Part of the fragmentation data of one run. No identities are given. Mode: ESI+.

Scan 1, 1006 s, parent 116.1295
72.0807, 62; 74.0991, 1000

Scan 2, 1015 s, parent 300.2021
89.0630, 109; 102.1292, 109; 133.0848, 109; 149.0197, 109; 177.1086, 109; 242.0392, 109; 283.1629, 223; 283.1724, 668; 283.1772, 1000; 300.2020, 609

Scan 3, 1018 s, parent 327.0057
98.9840, 211; 174.9882, 577; 250.9895, 366; 251.0007, 423; 327.0074, 1000

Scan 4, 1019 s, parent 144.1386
59.0600, 93; 60.0456, 192; 74.0955, 93; 85.1037, 93; 102.0876, 93; 102.0919, 192; 102.0962, 192; 102.1290, 93; 144.1375, 1000; 144.1409, 477

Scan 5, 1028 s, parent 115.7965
72.0821, 51; 74.0980, 1000

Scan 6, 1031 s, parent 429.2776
59.0601, 333; 385.1917, 131; 429.2753, 1000

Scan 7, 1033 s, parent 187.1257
88.0220, 236; 104.9903, 236; 127.9536, 408; 145.0977, 178; 169.9616, 644; 169.9671, 707; 187.1253, 1000

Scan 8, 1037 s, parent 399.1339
59.0610, 283; 399.1324, 1000

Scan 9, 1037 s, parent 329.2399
98.9855, 152; 174.9865, 201; 174.9921, 201; 176.9939, 152; 250.9987, 250; 252.9926, 299; 252.9993, 299; 285.0011, 98; 329.2368, 799; 329.2420, 1000

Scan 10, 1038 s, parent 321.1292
81.0449, 32; 321.1317, 1000

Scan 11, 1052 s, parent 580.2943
301.1275, 243; 301.1373, 1000; 301.1447, 554; 302.1311, 311; 302.1410, 689; 302.1581, 412; 580.2856, 521; 580.2924, 723; 580.2992, 554

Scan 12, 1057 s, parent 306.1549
59.0611, 61; 220.9069, 123; 289.2739, 123; 306.1592, 1000

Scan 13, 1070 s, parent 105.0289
62.9832, 164; 77.0358, 164; 77.0408, 328; 105.0280, 836; 105.0309, 1000

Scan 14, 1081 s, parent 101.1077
58.8930, 50; 58.9038, 50; 59.0601, 408; 59.0644, 353; 59.0698, 154; 60.0501, 50; 83.0839, 50; 101.1065, 1000; 101.1108, 632

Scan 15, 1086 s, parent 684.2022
207.0291, 43; 281.0600, 43; 341.0101, 43; 429.0761, 43; 454.7924, 43; 487.3170, 43; 541.9072, 43; 560.3051, 43; 570.8962, 43; 578.3745, 43; 578.7755, 43; 578.8537, 43; 621.8889, 43; 684.2084, 1000

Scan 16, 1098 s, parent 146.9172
76.0359, 54; 83.0543, 54; 87.1097, 54; 102.9289, 109; 102.9647, 54; 111.0441, 54; 111.1171, 54; 129.0764, 54; 146.9142, 500; 146.9176, 1000

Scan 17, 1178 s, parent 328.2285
98.9825, 1000; 174.9881, 583; 252.0044, 583; 283.1742, 708; 293.2457, 417; 311.2437, 417; 311.2512, 708; 311.2636, 583; 328.2298, 708

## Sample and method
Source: Homo sapiens
Preparation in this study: Plasma lipid extraction; UPLC (ACQUITY H-Class) coupled to TripleTOF 5600 mass spectrometer.
Material: plasma
Clinical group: cervical intraepithelial neoplasia grade 2/3
Title: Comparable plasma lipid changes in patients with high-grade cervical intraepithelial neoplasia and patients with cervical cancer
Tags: Cervical cancer, Lipid metabolism
